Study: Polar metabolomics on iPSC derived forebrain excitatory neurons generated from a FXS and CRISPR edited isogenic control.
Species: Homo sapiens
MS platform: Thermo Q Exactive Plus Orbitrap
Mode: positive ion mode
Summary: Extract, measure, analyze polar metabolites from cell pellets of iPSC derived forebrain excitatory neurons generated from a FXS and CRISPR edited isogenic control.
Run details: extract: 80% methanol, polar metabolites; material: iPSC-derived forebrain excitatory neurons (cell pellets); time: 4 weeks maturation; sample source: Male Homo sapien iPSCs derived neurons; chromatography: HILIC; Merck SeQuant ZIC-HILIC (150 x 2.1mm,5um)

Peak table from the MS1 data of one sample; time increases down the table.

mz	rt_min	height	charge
147.022	7.43	3.9e5	-
212.083	7.43	9.9e4	-
82.945	7.43	9.8e4	-
74.024	7.43	9.2e4	-
428.275	7.43	6.3e4	-
163.075	7.43	3.6e4	-
157.061	7.43	3.0e4	-
116.107	7.45	1.5e5	-
247.129	7.45	1.5e5	-
220.133	7.45	1.3e5	-
292.035	7.45	8.6e4	-
214.942	7.45	5.4e4	-
144.138	7.45	4.2e4	-
166.046	7.45	3.6e4	-
89.060	7.45	3.4e4	-
108.056	7.45	2.6e4	-
150.128	7.48	1.9e5	-
95.086	7.48	3.5e4	-
110.097	7.48	2.8e4	-
80.948	7.50	2.1e5	-
138.066	7.50	1.0e5	-
365.207	7.50	9.4e4	-
234.185	7.50	6.6e4	-
176.092	7.50	5.1e4	-
173.916	7.50	5.0e4	-
203.103	7.50	4.7e4	-
149.096	7.50	4.6e4	-
231.874	7.50	4.3e4	-
98.985	7.50	3.5e4	-
164.070	7.50	3.0e4	-
259.092	7.52	3.9e5	1
181.061	7.52	2.5e5	-
224.113	7.52	8.6e4	-
259.190	7.52	6.5e4	-
185.056	7.52	4.9e4	-
168.007	7.52	4.8e4	-
104.037	7.52	3.9e4	-
198.965	7.52	3.8e4	-
200.962	7.52	3.4e4	-
234.149	7.52	3.4e4	-
191.093	7.52	2.9e4	-
122.071	7.55	3.3e5	-
127.050	7.55	1.5e5	-
180.087	7.55	1.4e5	-
247.058	7.55	1.1e5	-
383.217	7.55	9.1e4	-
356.091	7.55	7.1e4	-
212.128	7.55	7.0e4	-
167.118	7.55	6.6e4	-
112.076	7.55	6.5e4	-
147.055	7.55	3.5e4	-
319.093	7.55	3.5e4	-
246.054	7.55	2.7e4	-
110.072	7.57	3.0e5	-
297.111	7.57	1.5e5	-
166.061	7.57	8.8e4	-
276.144	7.57	7.6e4	-
212.068	7.57	4.0e4	-
137.107	7.57	3.8e4	-
175.090	7.57	3.0e4	-
203.183	7.57	3.0e4	-
172.169	7.57	2.8e4	-
373.321	7.57	2.5e4	-
214.099	7.60	2.1e5	-
216.939	7.60	4.6e4	-
132.056	7.60	4.6e4	-
159.157	7.60	4.5e4	-
226.107	7.60	4.4e4	-
174.076	7.60	3.9e4	-
188.071	7.60	3.6e4	-
188.130	7.60	3.1e4	-
168.083	7.62	2.5e5	-
262.128	7.62	1.8e5	-
212.103	7.62	1.8e5	-
168.086	7.62	1.1e5	-
212.109	7.62	7.5e4	-
284.134	7.62	7.3e4	-
174.994	7.62	5.4e4	-
168.054	7.62	4.1e4	-
276.108	7.62	3.6e4	-
184.030	7.62	3.6e4	-
246.097	7.62	3.2e4	-
123.075	7.62	2.8e4	-
212.193	7.62	2.5e4	-
284.206	7.62	1.9e4	-
156.984	7.65	3.2e5	-
282.118	7.65	2.0e5	1
138.055	7.65	6.0e4	-
192.087	7.65	4.0e4	-
164.107	7.65	2.8e4	-
153.077	7.65	2.7e4	-
181.134	7.65	2.6e4	-
264.108	7.67	1.4e5	-
389.056	7.67	4.8e4	-
388.342	7.67	4.2e4	-
217.894	7.67	3.5e4	-
177.139	7.67	3.3e4	-
174.149	7.67	2.8e4	-
168.961	7.67	2.6e4	-
158.981	7.69	1.2e5	-
395.048	7.69	6.1e4	-
206.048	7.69	3.9e4	-
552.059	7.69	3.6e4	-
287.060	7.69	3.6e4	-
603.066	7.69	2.7e4	-
206.117	7.69	2.6e4	-
115.059	7.69	2.3e4	-
180.129	7.69	2.2e4	-
446.053	7.72	3.1e5	-
499.057	7.72	2.7e5	-
177.043	7.72	2.1e5	-
497.059	7.72	2.1e5	-
336.053	7.72	2.1e5	-
285.047	7.72	1.9e5	-
393.050	7.72	1.3e5	-
503.051	7.72	1.1e5	-
129.055	7.72	8.4e4	-
111.044	7.72	6.1e4	-
194.010	7.72	5.2e4	-
115.958	7.72	4.5e4	-
83.050	7.72	4.1e4	-
304.086	7.72	3.6e4	-
167.090	7.72	3.6e4	-
715.063	7.74	3.6e5	-
711.069	7.74	3.4e5	-
340.047	7.74	3.1e5	-
444.056	7.74	2.7e5	-
448.050	7.74	2.1e5	-
501.054	7.74	2.0e5	-
717.060	7.74	2.0e5	-
179.040	7.74	1.9e5	-
709.072	7.74	1.7e5	-
391.053	7.74	1.3e5	-
342.044	7.74	1.3e5	-
287.044	7.74	1.1e5	-
283.050	7.74	1.0e5	-
442.059	7.74	1.0e5	-
719.057	7.74	9.2e4	-
165.076	7.74	8.8e4	-
495.062	7.74	8.7e4	-
450.048	7.74	8.7e4	-
707.075	7.74	4.3e4	-
554.056	7.74	3.7e4	-
605.063	7.74	3.7e4	-
289.041	7.74	3.6e4	-
198.011	7.77	2.4e5	1
120.081	7.77	2.4e5	-
181.037	7.77	5.7e4	-
152.983	7.77	3.6e4	-
607.060	7.77	3.3e4	-
107.049	7.77	3.1e4	-
175.913	7.77	2.6e4	-
215.897	7.77	2.1e4	-
274.092	7.79	1.4e5	-
183.086	7.82	9.8e4	-
178.071	7.82	9.5e4	-
182.033	7.82	7.3e4	-
147.065	7.82	7.1e4	-
141.006	7.82	6.5e4	-
137.046	7.82	5.4e4	-
212.111	7.82	3.1e4	-
232.169	7.82	3.1e4	-
313.176	7.84	9.0e4	-
221.988	7.84	6.8e4	-
310.113	7.84	6.3e4	-
121.084	7.84	3.1e4	-
144.066	7.86	3.8e5	-
98.072	7.86	3.3e5	-
292.035	7.86	7.2e4	-
103.123	7.86	6.8e4	-
186.160	7.86	5.1e4	-
204.087	7.86	4.6e4	-
220.097	7.89	7.3e4	-
247.140	7.89	5.1e4	-
166.134	7.89	4.9e4	-
170.117	7.89	4.3e4	-
283.165	7.89	4.3e4	-
226.107	7.89	3.8e4	-
101.060	7.89	3.0e4	-
194.137	7.89	2.9e4	-
120.081	7.91	2.6e5	-
222.116	7.91	1.9e5	1
165.139	7.91	1.1e5	-
252.144	7.91	6.8e4	-
73.085	7.91	6.7e4	-
124.076	7.91	5.9e4	-
227.102	7.91	5.0e4	-
332.095	7.91	5.0e4	-
239.149	7.91	4.8e4	-
199.108	7.91	4.4e4	-
228.123	7.91	4.2e4	-
543.161	7.91	4.1e4	-
193.122	7.91	3.9e4	-
118.075	7.91	3.9e4	-
174.087	7.91	3.6e4	-
84.056	7.91	3.5e4	-
152.057	7.91	3.3e4	-
120.061	7.94	3.1e5	-
305.069	7.94	2.7e5	-
101.108	7.94	2.2e5	-
120.062	7.94	2.2e5	-
424.115	7.94	1.6e5	1
198.043	7.94	1.5e5	-
193.095	7.94	1.5e5	-
440.092	7.94	1.4e5	-
217.062	7.94	1.3e5	-
213.094	7.94	1.3e5	-
120.059	7.94	1.2e5	-
251.054	7.94	1.1e5	-
118.082	7.94	9.9e4	-
263.074	7.94	9.1e4	-
251.017	7.94	8.2e4	-
195.080	7.94	8.1e4	-
565.155	7.94	8.0e4	-
236.081	7.94	6.6e4	-
244.098	7.94	6.3e4	-
366.109	7.94	5.9e4	-
284.197	7.94	5.7e4	-
418.111	7.94	5.6e4	-
353.122	7.94	5.4e4	-
120.051	7.94	5.3e4	-
581.133	7.94	5.3e4	-
163.075	7.94	4.8e4	-
261.087	7.94	4.6e4	-
184.181	7.94	3.9e4	-
237.164	7.94	3.3e4	-
121.063	7.96	1.6e5	-
402.133	7.96	1.6e5	1
161.092	7.96	1.4e5	-
148.112	7.96	9.7e4	-
189.018	7.96	7.6e4	-
317.025	7.96	7.0e4	-
232.040	7.96	5.6e4	-
114.111	7.96	5.6e4	-
734.569	7.96	5.3e4	-
250.093	7.96	5.2e4	-
170.129	7.96	5.2e4	-
133.101	7.96	4.8e4	-
418.098	7.96	4.7e4	-
358.197	7.96	4.4e4	-
277.070	7.96	3.5e4	-
146.081	7.98	3.5e5	-
380.151	7.98	2.9e5	1
118.089	7.98	2.9e5	-
396.129	7.98	1.9e5	-
283.075	7.98	1.8e5	-
142.048	7.98	1.5e5	-
261.121	7.98	9.9e4	-
173.041	7.98	9.8e4	-
139.988	7.98	9.7e4	-
214.012	7.98	9.6e4	-
233.044	7.98	9.4e4	-
186.112	7.98	8.2e4	-
559.138	7.98	6.4e4	-
537.156	7.98	6.3e4	-
165.033	7.98	5.7e4	-
423.182	7.98	5.4e4	-
216.086	7.98	3.9e4	-
173.092	7.98	3.8e4	-
104.037	7.98	3.5e4	-
230.045	8.01	3.0e5	-
190.107	8.01	2.7e5	-
214.067	8.01	2.6e5	-
203.052	8.01	1.6e5	-
375.117	8.01	1.3e5	-
162.076	8.01	1.2e5	-
274.071	8.01	9.7e4	-
103.052	8.01	7.9e4	-
428.275	8.01	6.8e4	-
458.066	8.01	6.8e4	-
261.093	8.01	6.3e4	-
217.067	8.01	6.1e4	-
206.991	8.01	5.8e4	-
149.096	8.01	5.3e4	-
239.049	8.01	5.0e4	-
207.029	8.01	4.2e4	-
76.040	8.01	3.8e4	-
106.087	8.03	3.6e5	-
299.052	8.03	2.8e5	-
216.066	8.03	1.5e5	-
297.111	8.03	7.8e4	-
172.097	8.03	7.0e4	-
257.148	8.03	6.4e4	-
160.097	8.03	6.2e4	-
446.168	8.03	6.2e4	-
128.107	8.03	5.6e4	-
204.066	8.03	5.2e4	-
140.071	8.03	4.9e4	-
167.093	8.03	4.7e4	-
295.043	8.03	4.4e4	-
269.211	8.03	4.3e4	-
275.103	8.03	4.1e4	-
288.192	8.03	4.0e4	-
254.175	8.03	3.8e4	-
140.068	8.06	2.7e5	-
232.082	8.06	2.6e5	-
156.042	8.06	1.7e5	-
196.039	8.06	1.0e5	-
195.088	8.06	8.5e4	-
279.170	8.06	7.9e4	-
446.110	8.06	6.5e4	-
292.103	8.06	5.9e4	-
114.128	8.06	5.8e4	-
318.097	8.06	5.0e4	-
309.129	8.06	4.8e4	-
343.164	8.08	2.7e5	-
258.096	8.08	2.4e5	-
184.073	8.08	2.1e5	-
336.087	8.08	1.7e5	-
399.137	8.08	1.6e5	-
180.062	8.08	1.2e5	-
269.095	8.08	1.0e5	-
236.081	8.08	6.1e4	-
167.118	8.08	6.1e4	-
166.123	8.08	5.3e4	-
100.040	8.08	4.7e4	-
240.108	8.08	4.1e4	-
157.170	8.08	3.6e4	-
421.132	8.10	2.0e5	-
540.178	8.10	1.0e5	-
208.061	8.10	9.6e4	-
235.180	8.10	9.5e4	-
125.000	8.10	7.9e4	-
184.097	8.10	7.3e4	-
138.103	8.10	6.7e4	-
159.076	8.10	5.4e4	-
144.138	8.10	4.0e4	-
221.018	8.13	3.1e5	-
259.107	8.13	1.6e5	-
338.050	8.13	1.0e5	-
183.160	8.13	5.8e4	-
156.138	8.13	4.2e4	-
183.113	8.13	3.6e4	-
154.059	8.15	1.8e5	-
469.197	8.15	1.2e5	-
362.083	8.15	1.1e5	-
284.106	8.15	1.1e5	-
104.111	8.15	9.3e4	-
515.213	8.15	8.8e4	-
104.103	8.15	6.1e4	-
281.087	8.15	5.6e4	-
168.065	8.15	5.5e4	-
259.190	8.15	5.3e4	-
235.075	8.15	4.7e4	-
104.096	8.15	4.5e4	-
170.117	8.15	4.3e4	-
298.063	8.15	4.2e4	-
169.142	8.15	3.9e4	-
114.055	8.18	3.7e5	-
136.048	8.18	3.1e5	-
164.082	8.18	6.1e4	-
249.155	8.18	4.9e4	-
240.099	8.18	4.8e4	-
168.113	8.18	4.7e4	-
182.023	8.18	4.0e4	-
263.146	8.18	4.0e4	-
83.086	8.18	3.6e4	-
98.984	8.18	3.1e4	-
72.056	8.18	3.0e4	-
111.056	8.20	3.0e5	-
132.083	8.20	2.4e5	-
132.090	8.20	2.4e5	-
132.085	8.20	1.5e5	-
194.077	8.20	1.5e5	-
183.149	8.20	9.4e4	-
131.082	8.20	8.3e4	-
105.104	8.20	7.2e4	-
210.055	8.20	6.0e4	-
87.079	8.20	5.8e4	-
171.145	8.20	5.4e4	-
221.186	8.22	9.5e4	-
115.050	8.22	9.4e4	-
296.113	8.22	8.6e4	-
180.138	8.22	7.0e4	-
184.181	8.22	6.9e4	-
109.101	8.22	5.2e4	-
179.093	8.22	4.2e4	-
159.149	8.25	2.1e5	-
155.154	8.25	6.0e4	-
168.102	8.25	4.7e4	-
215.157	8.25	3.4e4	-
348.070	8.27	3.0e5	-
82.066	8.27	4.7e4	-
181.097	8.27	4.6e4	-
251.160	8.27	3.9e4	-
133.097	8.27	3.8e4	-
101.071	8.30	3.4e5	-
130.069	8.30	1.4e5	-
104.104	8.30	1.0e5	-
232.040	8.30	8.8e4	-
144.927	8.30	5.0e4	-
370.052	8.30	4.6e4	-
200.041	8.30	4.0e4	-
152.107	8.30	3.8e4	-
188.092	8.30	3.1e4	-
229.118	8.32	1.6e5	-
147.069	8.32	1.1e5	-
142.123	8.32	8.2e4	-
172.133	8.32	6.2e4	-
165.051	8.32	6.0e4	-
